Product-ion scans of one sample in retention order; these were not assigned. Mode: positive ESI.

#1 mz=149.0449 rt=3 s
73.0473 / 40, 75.0267 / 29, 91.0578 / 100, 93.0372 / 51, 115.9702 / 28, 116.9661 / 12
121.0286 / 36, 121.0381 / 9, 149.0445 / 46

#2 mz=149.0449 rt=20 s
56.9653 / 41, 65.0391 / 50, 73.0474 / 47, 75.0267 / 61, 81.0342 / 38, 91.0576 / 93
93.0369 / 48, 93.0695 / 29, 97.0079 / 61, 111.0235 / 83, 121.0284 / 100, 121.0646 / 45
125.0032 / 71, 149.0445 / 71

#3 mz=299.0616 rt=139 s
185.0705 / 6, 211.0861 / 10, 223.0868 / 28, 249.1028 / 11, 267.1127 / 100, 283.0291 / 4
299.0614 / 22

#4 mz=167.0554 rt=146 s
107.0860 / 100, 115.9697 / 60, 121.0645 / 56, 121.1012 / 58, 125.0960 / 39, 139.1225 / 84
167.0552 / 68

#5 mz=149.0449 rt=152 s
65.0390 / 26, 73.0473 / 48, 75.0267 / 20, 91.0580 / 100, 93.0373 / 58, 115.9704 / 15
121.0286 / 51, 121.0396 / 11, 121.0655 / 25, 133.8586 / 9, 138.9855 / 14, 149.0449 / 47

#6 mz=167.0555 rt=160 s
50.9474 / 31, 79.0549 / 40, 93.0703 / 52, 107.0855 / 87, 139.1235 / 53, 149.0598 / 35
149.0961 / 43, 167.0557 / 100

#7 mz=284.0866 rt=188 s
62.9824 / 100, 67.0546 / 5, 208.0074 / 5, 222.1339 / 8, 284.0869 / 21

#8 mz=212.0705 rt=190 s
129.0699 / 17, 156.0807 / 100, 184.0757 / 37, 212.0704 / 13

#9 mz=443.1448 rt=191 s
120.0808 / 5, 136.0749 / 8, 185.0709 / 9, 213.0653 / 4, 217.2147 / 5, 235.0853 / 13
277.0927 / 5, 278.1027 / 6, 279.0753 / 19, 279.1083 / 6, 305.0916 / 34, 323.1028 / 100
345.3486 / 5, 443.1414 / 5

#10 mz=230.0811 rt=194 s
129.0700 / 10, 156.0807 / 100, 184.0756 / 60, 212.0704 / 30

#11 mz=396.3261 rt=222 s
98.9510 / 2, 263.0811 / 24, 281.0917 / 9, 309.0851 / 13, 396.3257 / 100

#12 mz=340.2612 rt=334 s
57.0705 / 15, 74.0970 / 100, 98.9845 / 47, 116.9829 / 4

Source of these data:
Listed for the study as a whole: Botrytis cinerea, Bacillus subtilis
Mass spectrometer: Q Exactive HF
Study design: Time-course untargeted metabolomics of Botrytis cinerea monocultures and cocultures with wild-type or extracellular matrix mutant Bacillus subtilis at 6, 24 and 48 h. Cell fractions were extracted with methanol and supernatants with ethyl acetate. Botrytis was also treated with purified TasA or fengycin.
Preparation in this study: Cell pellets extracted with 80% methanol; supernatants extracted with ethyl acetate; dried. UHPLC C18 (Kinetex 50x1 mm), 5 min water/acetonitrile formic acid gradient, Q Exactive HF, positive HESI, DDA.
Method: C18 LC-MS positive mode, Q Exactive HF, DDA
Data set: Botrytis-Bacillus - Interaction
